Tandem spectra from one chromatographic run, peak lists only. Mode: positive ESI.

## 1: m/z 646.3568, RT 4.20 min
MAIN PEAKS (> 20 %): m/z 229.155 259.180 263.138 360.193 361.192 646.352
OTHER PEAKS (≤ 20 %): m/z 244.129 288.111 360.140 461.251

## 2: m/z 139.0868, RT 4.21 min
MAIN PEAKS (> 20 %): m/z 109.078 139.084
OTHER PEAKS (≤ 20 %): m/z 121.077 124.061

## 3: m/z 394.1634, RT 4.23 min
MAIN PEAKS (> 20 %): m/z 91.042 116.073 132.102 169.135 229.145 234.147 266.830 269.055 304.146 364.659

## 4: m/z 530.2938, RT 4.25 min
MAIN PEAKS (> 20 %): m/z 102.055 116.076 189.114 229.150 244.117 245.130 246.159 284.139 302.153 530.301

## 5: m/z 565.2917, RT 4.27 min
MAIN PEAKS (> 20 %): m/z 171.151 193.098 221.091 229.154 230.114 344.187
OTHER PEAKS (≤ 20 %): m/z 199.143 226.120 230.077 231.115

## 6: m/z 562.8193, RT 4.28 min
MAIN PEAKS (> 20 %): m/z 118.088 148.058 199.144 221.091 227.105 229.157 230.112 342.177 344.179 450.247

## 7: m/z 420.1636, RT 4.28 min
MAIN PEAKS (> 20 %): m/z 230.098 420.169
OTHER PEAKS (≤ 20 %): m/z 116.073 169.098 211.149 231.115 295.963 325.208 374.131 374.160

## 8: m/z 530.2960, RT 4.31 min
MAIN PEAKS (> 20 %): m/z 116.066 126.085 185.040 211.150 229.155 255.108 264.166 297.118 376.231 530.302

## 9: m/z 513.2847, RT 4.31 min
MAIN PEAKS (> 20 %): m/z 116.073 229.157 234.118 244.131 245.113 246.106 447.283
OTHER PEAKS (≤ 20 %): m/z 252.098 271.115 316.139

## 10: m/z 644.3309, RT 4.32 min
MAIN PEAKS (> 20 %): m/z 229.156 283.108 644.335
OTHER PEAKS (≤ 20 %): m/z 255.116 257.148 296.158 340.192 360.196 388.189 493.247

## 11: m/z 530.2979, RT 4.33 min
MAIN PEAKS (> 20 %): m/z 155.083 185.162 229.155 530.298
OTHER PEAKS (≤ 20 %): m/z 189.099 236.122 267.132 326.206 377.224 424.285

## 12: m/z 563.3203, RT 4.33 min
MAIN PEAKS (> 20 %): m/z 118.085 171.154 199.142 217.132 227.090 229.153 245.128 342.170 344.176 360.184

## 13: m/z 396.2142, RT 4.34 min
MAIN PEAKS (> 20 %): m/z 86.099 132.105 229.157 230.159 240.048 258.051 258.122 279.204 325.139 353.134

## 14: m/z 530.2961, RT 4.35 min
MAIN PEAKS (> 20 %): m/z 229.155 299.139 300.142 530.291
OTHER PEAKS (≤ 20 %): m/z 120.070 183.149 200.069 201.080 230.156 271.152

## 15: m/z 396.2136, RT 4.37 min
MAIN PEAKS (> 20 %): m/z 183.144 203.053 229.152 230.153 231.123 258.059 325.143 353.135 354.139
OTHER PEAKS (≤ 20 %): m/z 325.088

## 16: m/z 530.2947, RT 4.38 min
MAIN PEAKS (> 20 %): m/z 229.156
OTHER PEAKS (≤ 20 %): m/z 181.080 229.076 230.126 230.160 231.123 273.145 277.094 370.075 530.300

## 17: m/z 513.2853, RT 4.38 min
MAIN PEAKS (> 20 %): m/z 132.102 171.151 217.137 229.156 245.113 294.186 301.206 302.148 356.222 455.269

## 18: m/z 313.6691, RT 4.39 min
MAIN PEAKS (> 20 %): m/z 116.070 273.136 274.136 301.128
OTHER PEAKS (≤ 20 %): m/z 183.147 188.046 206.057 231.120 232.129 302.143

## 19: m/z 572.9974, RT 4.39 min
MAIN PEAKS (> 20 %): m/z 120.080 205.097 343.164
OTHER PEAKS (≤ 20 %): m/z 143.120 147.115 177.103 244.093 270.107 318.179 572.998

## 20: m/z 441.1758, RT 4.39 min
MAIN PEAKS (> 20 %): m/z 266.134 294.125 296.110 441.176
OTHER PEAKS (≤ 20 %): m/z 116.065 213.047 229.151 266.087 267.121 439.284

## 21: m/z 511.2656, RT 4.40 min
MAIN PEAKS (> 20 %): m/z 229.154 245.116 398.181
OTHER PEAKS (≤ 20 %): m/z 120.053 159.111 171.144 238.100 244.116 246.110 451.163

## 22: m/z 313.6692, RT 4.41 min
MAIN PEAKS (> 20 %): m/z 116.070 273.135 301.122
OTHER PEAKS (≤ 20 %): m/z 117.073 183.159 188.040 206.057 231.122 274.144 295.228

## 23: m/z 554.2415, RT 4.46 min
MAIN PEAKS (> 20 %): m/z 264.114 292.110 293.114 326.207
OTHER PEAKS (≤ 20 %): m/z 200.140 213.061 229.157 265.117 344.182 360.194

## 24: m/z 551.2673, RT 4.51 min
MAIN PEAKS (> 20 %): m/z 244.127 280.145 308.141 309.141
OTHER PEAKS (≤ 20 %): m/z 167.066 214.024 230.115 245.131 281.141 314.163

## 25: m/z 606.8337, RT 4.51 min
MAIN PEAKS (> 20 %): m/z 227.103 342.179 344.181 345.187
OTHER PEAKS (≤ 20 %): m/z 160.116 217.129 245.128 247.141 326.161 577.312

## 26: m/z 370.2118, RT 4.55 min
MAIN PEAKS (> 20 %): m/z 206.060 211.145 229.153 273.136 301.132
OTHER PEAKS (≤ 20 %): m/z 86.101 178.064 183.153 188.048 230.152

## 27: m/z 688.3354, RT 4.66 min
MAIN PEAKS (> 20 %): m/z 183.147 211.142 240.081 268.064 326.207 335.154 336.150 363.139 364.154 573.280

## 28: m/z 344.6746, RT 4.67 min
MAIN PEAKS (> 20 %): m/z 116.068 118.091 163.075 213.003 222.069 224.124 230.109 240.066 251.158 335.151

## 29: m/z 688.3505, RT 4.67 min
MAIN PEAKS (> 20 %): m/z 183.155 211.138 229.160 244.123 326.207 335.151 363.148 364.150 573.276 574.278

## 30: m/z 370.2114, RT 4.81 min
MAIN PEAKS (> 20 %): m/z 229.156 230.159 273.136 301.135
OTHER PEAKS (≤ 20 %): m/z 132.083 132.105 183.132 206.050 211.141 274.132

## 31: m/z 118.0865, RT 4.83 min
MAIN PEAKS (> 20 %): m/z 118.087
OTHER PEAKS (≤ 20 %): m/z 105.605

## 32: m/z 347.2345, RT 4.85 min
MAIN PEAKS (> 20 %): m/z 81.072 116.072 200.165 330.172
OTHER PEAKS (≤ 20 %): m/z 175.085 200.095 201.155 306.235 323.084 347.235

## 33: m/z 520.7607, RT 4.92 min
MAIN PEAKS (> 20 %): m/z 104.043 120.083 133.062 213.120 245.166 265.747 273.128 293.161 356.960 402.194

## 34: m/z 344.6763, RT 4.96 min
MAIN PEAKS (> 20 %): m/z 116.073 268.071 335.152 336.149
OTHER PEAKS (≤ 20 %): m/z 116.056 183.156 212.097 231.125 250.058 269.081

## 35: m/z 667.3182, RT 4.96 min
MAIN PEAKS (> 20 %): m/z 264.112 292.108 293.110
OTHER PEAKS (≤ 20 %): m/z 126.056 167.061 185.074 229.157 265.117 292.047 664.357

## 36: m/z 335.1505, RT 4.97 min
MAIN PEAKS (> 20 %): m/z 86.093 136.078 165.037 182.081 185.163 189.112 281.194 313.197
OTHER PEAKS (≤ 20 %): m/z 165.055 312.991

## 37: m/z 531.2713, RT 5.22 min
MAIN PEAKS (> 20 %): m/z 119.084 173.133 215.141 229.154 230.160 412.193 531.270
OTHER PEAKS (≤ 20 %): m/z 342.157 412.144 521.304

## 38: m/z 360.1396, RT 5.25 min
MAIN PEAKS (> 20 %): m/z 167.065 314.128 360.135
OTHER PEAKS (≤ 20 %): m/z 95.081 168.064 185.075 196.012 213.068 214.015 216.116

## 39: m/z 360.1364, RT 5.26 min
MAIN PEAKS (> 20 %): m/z 314.131 360.142
OTHER PEAKS (≤ 20 %): m/z 132.105 133.101 185.070 213.070 235.150 296.100 315.129 316.084

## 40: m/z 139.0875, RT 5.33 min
MAIN PEAKS (> 20 %): m/z 139.089
OTHER PEAKS (≤ 20 %): m/z 109.061 111.091 115.941 120.045 121.075

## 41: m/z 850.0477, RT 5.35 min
MAIN PEAKS (> 20 %): m/z 808.006 850.047
OTHER PEAKS (≤ 20 %): m/z 176.990 183.153 300.922 431.964 465.143 563.973 675.979 809.024

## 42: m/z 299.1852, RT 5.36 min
MAIN PEAKS (> 20 %): m/z 299.183
OTHER PEAKS (≤ 20 %): m/z 95.081 111.118 136.068 201.191 221.226 229.082 239.091 239.247 257.249

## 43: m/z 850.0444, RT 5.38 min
MAIN PEAKS (> 20 %): m/z 675.982 807.997 850.041
OTHER PEAKS (≤ 20 %): m/z 337.959 359.946 531.751 583.983 635.990 807.912 808.979

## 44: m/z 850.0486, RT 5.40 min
MAIN PEAKS (> 20 %): m/z 807.997 809.002 850.050
OTHER PEAKS (≤ 20 %): m/z 245.940 287.143 543.968 563.987 633.808 675.975 808.950

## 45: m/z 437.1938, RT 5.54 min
MAIN PEAKS (> 20 %): m/z 437.195
OTHER PEAKS (≤ 20 %): m/z 169.123 201.126 246.056 264.138 319.035 351.143 395.130

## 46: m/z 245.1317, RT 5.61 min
MAIN PEAKS (> 20 %): m/z 117.089 124.090 227.204

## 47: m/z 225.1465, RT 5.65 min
MAIN PEAKS (> 20 %): m/z 225.147
OTHER PEAKS (≤ 20 %): m/z 86.096 175.125 197.141

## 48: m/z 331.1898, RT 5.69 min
MAIN PEAKS (> 20 %): m/z 137.123 164.920 252.045 276.168 313.282 331.191
OTHER PEAKS (≤ 20 %): m/z 238.825

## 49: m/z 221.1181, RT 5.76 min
MAIN PEAKS (> 20 %): m/z 109.101 137.059 164.929 165.058 193.114 221.121
OTHER PEAKS (≤ 20 %): m/z 167.076

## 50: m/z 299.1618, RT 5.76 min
MAIN PEAKS (> 20 %): m/z 89.057 239.233 257.245 274.977 282.271 284.274
OTHER PEAKS (≤ 20 %): m/z 97.072 258.785

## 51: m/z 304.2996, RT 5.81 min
MAIN PEAKS (> 20 %): m/z 304.303
OTHER PEAKS (≤ 20 %): m/z 171.030 175.148 212.178 212.207 212.237 264.128 275.155 288.146 302.297

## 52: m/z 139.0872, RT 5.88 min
MAIN PEAKS (> 20 %): m/z 139.089
OTHER PEAKS (≤ 20 %): m/z 96.066 120.046 121.080

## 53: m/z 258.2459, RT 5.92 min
MAIN PEAKS (> 20 %): m/z 145.118 158.116 175.019 197.122 230.241 230.260 240.227

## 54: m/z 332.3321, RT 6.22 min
MAIN PEAKS (> 20 %): m/z 119.084 332.336
OTHER PEAKS (≤ 20 %): m/z 96.085 119.148 120.095 139.112 244.170 313.246

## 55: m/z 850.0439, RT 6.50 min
MAIN PEAKS (> 20 %): m/z 808.003 809.006 850.041
OTHER PEAKS (≤ 20 %): m/z 173.990 200.124 229.118 243.938 328.933 655.989 693.977

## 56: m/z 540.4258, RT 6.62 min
MAIN PEAKS (> 20 %): m/z 129.106 183.111 201.124 314.153 340.324 341.322 360.164 540.428
OTHER PEAKS (≤ 20 %): m/z 181.130 257.178

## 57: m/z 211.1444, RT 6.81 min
MAIN PEAKS (> 20 %): m/z 211.144
OTHER PEAKS (≤ 20 %): m/z 114.092

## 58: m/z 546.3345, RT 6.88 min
MAIN PEAKS (> 20 %): m/z 263.051 319.110 375.140 375.171 431.239 432.238 487.294 488.291
OTHER PEAKS (≤ 20 %): m/z 320.118 376.176

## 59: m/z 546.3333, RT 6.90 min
MAIN PEAKS (> 20 %): m/z 263.046 319.107 375.174 376.172 431.234 487.296
OTHER PEAKS (≤ 20 %): m/z 320.112 432.237 488.283 488.320

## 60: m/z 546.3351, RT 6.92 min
MAIN PEAKS (> 20 %): m/z 263.045 319.109 375.175 431.239 487.300 488.299
OTHER PEAKS (≤ 20 %): m/z 320.106 376.142 376.187 432.244

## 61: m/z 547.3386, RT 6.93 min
MAIN PEAKS (> 20 %): m/z 263.043 319.111 375.172 376.178 487.296 488.310
OTHER PEAKS (≤ 20 %): m/z 321.124 431.235 432.235 509.280

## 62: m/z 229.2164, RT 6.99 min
MAIN PEAKS (> 20 %): m/z 229.219
OTHER PEAKS (≤ 20 %): m/z 103.076 107.049 111.085 117.097 121.110 123.118 181.084 188.172 211.097

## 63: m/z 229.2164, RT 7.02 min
MAIN PEAKS (> 20 %): m/z 229.217
OTHER PEAKS (≤ 20 %): m/z 83.086 86.096 101.057 103.078 117.093 181.075 181.111 181.162 187.871

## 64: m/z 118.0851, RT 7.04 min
MAIN PEAKS (> 20 %): m/z 118.085

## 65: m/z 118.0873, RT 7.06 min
MAIN PEAKS (> 20 %): m/z 118.070 118.087
OTHER PEAKS (≤ 20 %): m/z 118.261

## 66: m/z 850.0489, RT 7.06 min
MAIN PEAKS (> 20 %): m/z 808.000 809.019 850.046
OTHER PEAKS (≤ 20 %): m/z 189.098 451.968 477.281 543.948 563.943 675.981 810.002

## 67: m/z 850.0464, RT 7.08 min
MAIN PEAKS (> 20 %): m/z 445.768 523.952 807.999 850.053
OTHER PEAKS (≤ 20 %): m/z 87.047 217.080 335.902 543.949 655.905 809.027

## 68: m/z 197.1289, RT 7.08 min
MAIN PEAKS (> 20 %): m/z 197.131
OTHER PEAKS (≤ 20 %): m/z 113.075 169.113 169.132 172.986 173.942

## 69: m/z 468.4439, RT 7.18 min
MAIN PEAKS (> 20 %): m/z 311.288 368.351 468.447
OTHER PEAKS (≤ 20 %): m/z 258.997 278.154 312.298 319.200 328.319 354.352 447.264

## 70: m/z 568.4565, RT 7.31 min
MAIN PEAKS (> 20 %): m/z 368.355 568.459
OTHER PEAKS (≤ 20 %): m/z 123.112 233.123 236.993 284.300 311.288 328.293 369.348 565.582

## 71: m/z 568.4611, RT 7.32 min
MAIN PEAKS (> 20 %): m/z 568.459
OTHER PEAKS (≤ 20 %): m/z 102.091 181.164 230.999 311.295 312.300 328.316 368.358 369.359 518.192

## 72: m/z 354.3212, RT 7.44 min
MAIN PEAKS (> 20 %): m/z 127.065 331.309 332.306
OTHER PEAKS (≤ 20 %): m/z 107.082 116.050 139.149 160.909 313.288 331.259

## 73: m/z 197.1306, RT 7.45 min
MAIN PEAKS (> 20 %): m/z 197.128
OTHER PEAKS (≤ 20 %): m/z 91.041 152.125 169.133 172.983

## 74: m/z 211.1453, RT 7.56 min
MAIN PEAKS (> 20 %): m/z 183.153 211.147
OTHER PEAKS (≤ 20 %): m/z 176.004 179.011 193.075 194.114

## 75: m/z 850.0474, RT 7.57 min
MAIN PEAKS (> 20 %): m/z 808.002 809.009 850.049
OTHER PEAKS (≤ 20 %): m/z 337.948 350.982 440.319 451.959 613.910 634.858 675.979

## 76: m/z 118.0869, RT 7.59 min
MAIN PEAKS (> 20 %): m/z 118.069 118.086
OTHER PEAKS (≤ 20 %): m/z 117.957

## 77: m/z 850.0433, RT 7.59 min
MAIN PEAKS (> 20 %): m/z 675.968 808.003 850.054
OTHER PEAKS (≤ 20 %): m/z 211.148 288.006 342.148 431.937 451.960 695.987 809.001

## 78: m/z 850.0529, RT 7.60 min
MAIN PEAKS (> 20 %): m/z 808.014
OTHER PEAKS (≤ 20 %): m/z 164.942 262.977 284.163 491.373 506.207 543.933 695.987 808.976 809.016

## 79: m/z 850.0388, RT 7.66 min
MAIN PEAKS (> 20 %): m/z 808.000 850.048
OTHER PEAKS (≤ 20 %): m/z 227.936 301.220 319.930 417.135 675.995 807.892 808.995 847.524

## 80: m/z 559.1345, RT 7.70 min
MAIN PEAKS (> 20 %): m/z 225.046 373.101 559.136
OTHER PEAKS (≤ 20 %): m/z 224.056 225.066 246.063 265.091 297.092 357.065 375.072

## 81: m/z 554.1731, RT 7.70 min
MAIN PEAKS (> 20 %): m/z 223.063 225.036 266.987 285.003 287.005 299.065 355.077 371.056 371.100 372.101

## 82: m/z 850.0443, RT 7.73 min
MAIN PEAKS (> 20 %): m/z 175.032 409.940 551.502 807.991 808.951 809.998 850.050
OTHER PEAKS (≤ 20 %): m/z 235.045 243.941 297.947

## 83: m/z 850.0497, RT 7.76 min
MAIN PEAKS (> 20 %): m/z 311.318 807.947 808.006 809.013
OTHER PEAKS (≤ 20 %): m/z 236.961 321.394 327.980 391.235 404.930 467.191

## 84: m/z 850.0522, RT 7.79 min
MAIN PEAKS (> 20 %): m/z 523.965 551.487 751.235 807.989 809.017
OTHER PEAKS (≤ 20 %): m/z 229.172 237.948 500.948 808.964 813.557

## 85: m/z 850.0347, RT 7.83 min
MAIN PEAKS (> 20 %): m/z 808.003 808.965
OTHER PEAKS (≤ 20 %): m/z 227.902 232.923 246.928 301.113 308.968 381.317 675.954 807.902

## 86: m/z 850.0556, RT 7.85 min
MAIN PEAKS (> 20 %): m/z 676.003 808.003 808.985 809.032
OTHER PEAKS (≤ 20 %): m/z 328.980 434.945 503.930 523.959 551.493 584.005

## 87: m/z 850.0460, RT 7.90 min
MAIN PEAKS (> 20 %): m/z 808.011 850.055
OTHER PEAKS (≤ 20 %): m/z 173.979 254.971 543.956 551.469 675.925 675.969 807.930 808.991

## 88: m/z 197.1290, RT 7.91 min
MAIN PEAKS (> 20 %): m/z 197.133
OTHER PEAKS (≤ 20 %): m/z 91.054 99.062 169.133 170.145 181.009

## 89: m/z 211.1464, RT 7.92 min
MAIN PEAKS (> 20 %): m/z 98.062 193.038 193.086

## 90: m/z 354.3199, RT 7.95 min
MAIN PEAKS (> 20 %): m/z 264.128 331.295 332.311 354.319
OTHER PEAKS (≤ 20 %): m/z 127.062 195.141 255.083 303.275 313.259 352.263

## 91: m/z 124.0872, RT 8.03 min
MAIN PEAKS (> 20 %): m/z 124.090
OTHER PEAKS (≤ 20 %): m/z 123.088 124.035 124.060

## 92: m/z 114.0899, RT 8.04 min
MAIN PEAKS (> 20 %): m/z 114.088
OTHER PEAKS (≤ 20 %): m/z 76.373 95.012

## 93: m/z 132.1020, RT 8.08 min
MAIN PEAKS (> 20 %): m/z 86.090 121.966 132.104
OTHER PEAKS (≤ 20 %): m/z 103.955

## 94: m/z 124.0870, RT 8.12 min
MAIN PEAKS (> 20 %): m/z 124.088
OTHER PEAKS (≤ 20 %): m/z 123.010 123.097 123.970 124.043 124.065

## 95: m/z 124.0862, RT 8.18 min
MAIN PEAKS (> 20 %): m/z 124.085
OTHER PEAKS (≤ 20 %): m/z 123.092 123.964 124.038

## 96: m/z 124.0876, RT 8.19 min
MAIN PEAKS (> 20 %): m/z 124.088
OTHER PEAKS (≤ 20 %): m/z 123.084 123.964 124.039 124.161

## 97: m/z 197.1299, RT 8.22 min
MAIN PEAKS (> 20 %): m/z 197.131
OTHER PEAKS (≤ 20 %): m/z 83.074 98.055

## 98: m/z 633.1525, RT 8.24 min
MAIN PEAKS (> 20 %): m/z 371.097 373.099 633.152
OTHER PEAKS (≤ 20 %): m/z 223.072 225.067 286.015 374.099 445.131 447.125 631.405

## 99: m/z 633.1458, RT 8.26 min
MAIN PEAKS (> 20 %): m/z 226.049 234.084 373.118 503.197 633.150
OTHER PEAKS (≤ 20 %): m/z 224.065 302.065 351.118 372.108 542.658

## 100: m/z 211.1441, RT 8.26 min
MAIN PEAKS (> 20 %): m/z 211.147
OTHER PEAKS (≤ 20 %): m/z 138.127 155.115 174.012 183.143

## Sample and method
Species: Staphylococcus epidermidis
Acquired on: maXis
Study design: Staphylococcus strains isolated from healthy human skin were cultured and their extracts analysed by LC-MS/MS. The data were used to find non-ribosomal peptides (e.g. lugdunin) by matching spectra to genomes. Some extracts were cleaned with a phospholipid removal kit and others were not.
Sample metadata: setting: healthy human skin isolate; material: bacterial culture supernatant extract; extract: methanol; medium: Tryptic Soy Broth
Title: Staphylococcus healthy skin isolates
